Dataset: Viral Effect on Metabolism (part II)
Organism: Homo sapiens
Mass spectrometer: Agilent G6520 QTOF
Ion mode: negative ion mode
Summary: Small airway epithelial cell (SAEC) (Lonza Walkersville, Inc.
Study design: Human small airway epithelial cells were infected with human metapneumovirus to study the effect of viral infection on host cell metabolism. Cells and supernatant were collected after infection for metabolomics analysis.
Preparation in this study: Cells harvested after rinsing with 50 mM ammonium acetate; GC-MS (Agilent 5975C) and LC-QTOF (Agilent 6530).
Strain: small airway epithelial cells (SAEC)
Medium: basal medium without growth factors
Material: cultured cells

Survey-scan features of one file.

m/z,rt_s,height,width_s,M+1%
490.309,1073,1.1e3,30,-
663.983,1075,2.2e3,14,21
230.988,1075,1.4e3,4,-
679.958,1076,2.4e3,13,25
802.032,1076,2.0e3,15,36
301.014,1076,1.7e3,11,-
761.049,1076,1.4e3,9,-
484.964,1077,2.0e3,12,-
228.029,1077,1.9e3,12,-
380.973,1077,1.5e3,14,-
364.999,1078,2.3e3,11,-
196.036,1078,2.2e3,9,-
228.026,1078,2.0e3,12,-
408.012,1078,1.9e3,15,-
293.995,1078,1.5e3,10,-
199.043,1078,1.5e3,9,-
272.956,1078,1.3e3,11,-
1086.090,1078,1.2e3,6,-
132.997,1079,1.7e3,13,-
405.027,1079,1.7e3,7,-
179.030,1079,1.6e3,10,-
972.052,1079,1.5e3,9,26
271.080,1079,1.5e3,12,-
426.019,1079,1.2e3,9,-
236.980,1080,1.3e3,12,-
544.046,1080,1.2e3,11,-
229.007,1081,2.2e3,23,-
73.030,1081,2.0e3,15,-
194.989,1081,1.3e3,8,-
174.056,1082,2.0e3,11,-
112.012,1082,1.4e3,10,-
263.036,1082,1.2e3,10,-
180.993,1082,1.1e3,7,-
130.997,1083,1.2e3,10,-
249.016,1084,2.2e3,10,-
514.035,1085,1.8e3,11,-
196.994,1085,1.4e3,10,-
950.044,1086,1.2e3,9,-
418.255,1086,1.2e3,15,-
479.064,1087,1.7e3,11,-
463.293,1087,1.6e3,14,-
199.170,1087,1.4e3,93,-
195.040,1087,1.1e3,11,-
247.055,1088,2.4e3,12,-
227.201,1090,1.9e3,48,-
284.944,1091,1.5e3,16,-
461.010,1092,1.5e3,14,-
235.180,1092,1.2e3,11,-
253.217,1092,1.1e3,36,-
304.924,1094,2.2e3,9,-
419.038,1094,1.6e3,10,-
600.933,1094,1.6e3,8,-
287.962,1094,1.2e3,13,-
416.907,1095,1.9e3,11,-
975.202,1095,1.9e3,8,-
616.907,1095,1.4e3,9,-
379.041,1095,1.4e3,6,-
419.041,1095,1.3e3,15,-
366.935,1096,1.8e3,11,-
563.016,1096,1.1e3,7,-
132.999,1102,1.7e3,82,-
327.017,1102,1.2e3,27,-
284.018,1103,2.0e3,11,-
514.300,1104,1.6e3,23,-
462.285,1104,1.3e3,30,-
330.995,1105,1.5e3,15,-
278.154,1105,1.3e3,104,-
475.303,1106,2.2e3,39,-
325.018,1106,1.7e3,12,-
273.240,1106,1.3e3,46,-
415.279,1107,1.4e3,72,-
234.923,1107,1.4e3,12,-
392.248,1107,1.3e3,12,-
538.328,1107,1.2e3,30,-
275.105,1108,2.2e3,173,-
186.980,1108,1.9e3,18,-
318.148,1108,1.4e3,80,-
406.247,1108,1.3e3,37,-
583.347,1109,2.0e3,34,-
351.095,1109,1.6e3,18,-
375.185,1109,1.4e3,12,-
291.101,1109,1.2e3,9,-
389.266,1109,1.2e3,32,-
423.278,1110,2.3e3,31,-
255.023,1110,1.4e3,27,-
173.078,1110,1.3e3,41,-
303.217,1110,1.2e3,22,-
195.034,1110,1.1e3,18,-
347.212,1111,2.0e3,142,34
241.217,1111,1.5e3,111,-
287.222,1111,1.4e3,18,-
263.039,1111,1.4e3,73,-
492.322,1111,1.4e3,7,-
451.308,1111,1.3e3,19,-
478.318,1111,1.2e3,18,-
487.283,1112,2.2e3,26,-
254.021,1112,1.3e3,25,-
515.292,1112,1.2e3,24,-
210.918,1113,1.9e3,34,-
409.282,1113,1.6e3,15,-
511.303,1113,1.3e3,8,-
420.260,1113,1.3e3,57,-
361.191,1113,1.2e3,61,-
271.082,1114,1.8e3,9,-
436.284,1114,1.3e3,68,-
563.354,1114,1.1e3,35,-
448.270,1115,2.0e3,57,-
375.178,1115,1.7e3,12,-
180.996,1115,1.2e3,51,-
446.278,1115,1.2e3,22,-
583.341,1116,2.0e3,7,-
392.240,1116,1.2e3,10,-
489.287,1117,2.1e3,29,-
301.236,1118,1.6e3,82,-
460.308,1118,1.5e3,28,-
130.995,1118,1.3e3,92,-
488.281,1118,1.3e3,8,-
457.292,1118,1.2e3,16,39
451.314,1120,1.1e3,16,-
334.957,1121,1.3e3,9,-
291.100,1121,1.2e3,6,-
188.960,1122,1.7e3,8,-
197.035,1122,1.5e3,25,-
244.954,1123,1.8e3,11,-
226.942,1123,1.1e3,9,-
225.072,1124,1.2e3,12,-
148.965,1125,1.5e3,10,-
615.983,1125,1.5e3,7,-
637.949,1125,1.1e3,9,-
134.047,1127,1.5e3,10,-
440.039,1128,2.4e3,11,-
875.032,1128,2.2e3,9,35
1085.293,1128,2.0e3,9,-
891.006,1128,1.4e3,9,-
485.969,1129,2.0e3,13,-
469.985,1129,1.7e3,12,-
525.979,1129,1.6e3,10,31
208.936,1129,1.3e3,15,-
621.967,1129,1.1e3,13,-
660.076,1130,1.6e3,11,-
676.051,1130,1.2e3,9,-
339.033,1131,1.6e3,33,-
465.978,1131,1.3e3,10,-
529.996,1132,1.2e3,9,-
195.038,1133,1.3e3,16,-
330.995,1134,1.7e3,39,-
457.292,1134,1.3e3,15,-
271.081,1135,1.8e3,23,-
286.100,1135,1.2e3,72,-
303.217,1136,1.1e3,31,-
490.301,1137,1.3e3,10,-
389.268,1137,1.2e3,7,-
462.293,1137,1.2e3,10,-
418.253,1138,1.7e3,49,-
293.177,1138,1.2e3,22,-
275.108,1139,1.8e3,17,-
445.288,1139,1.6e3,80,-
478.320,1139,1.1e3,13,-
621.361,1139,1.1e3,17,-
583.345,1140,1.9e3,242,-
460.307,1140,1.7e3,79,-
253.217,1140,1.2e3,29,-
492.322,1140,1.1e3,19,-
608.383,1141,1.7e3,244,-
235.181,1141,1.3e3,69,-
291.102,1142,1.5e3,50,-
257.926,1142,1.2e3,32,-
262.076,1142,1.2e3,16,-
167.025,1143,2.0e3,126,-
558.061,1143,1.4e3,27,-
515.282,1144,1.3e3,9,-
514.298,1145,1.5e3,30,-
253.067,1146,2.5e3,4,-
375.178,1146,1.4e3,17,-
511.295,1146,1.2e3,9,-
397.538,1147,1.9e3,10,34
287.223,1147,1.7e3,43,-
275.020,1147,1.3e3,9,-
564.346,1147,1.1e3,104,-
210.916,1149,2.3e3,45,-
446.272,1149,1.4e3,18,-
474.283,1149,1.4e3,53,-
180.994,1149,1.2e3,11,-
635.362,1149,1.2e3,52,-
262.075,1149,1.2e3,22,-
487.282,1150,2.3e3,53,44
192.070,1150,1.7e3,65,-
286.049,1150,1.5e3,27,-
517.283,1150,1.2e3,25,-
423.281,1151,2.2e3,6,-
419.273,1151,2.0e3,67,-
409.279,1151,1.9e3,184,-
220.066,1151,1.6e3,44,-
359.201,1151,1.6e3,121,-
310.902,1151,1.6e3,60,-
563.352,1151,1.2e3,39,-
273.240,1152,1.4e3,46,-
253.219,1152,1.2e3,14,-
477.330,1153,1.9e3,167,-
178.984,1153,1.4e3,41,-
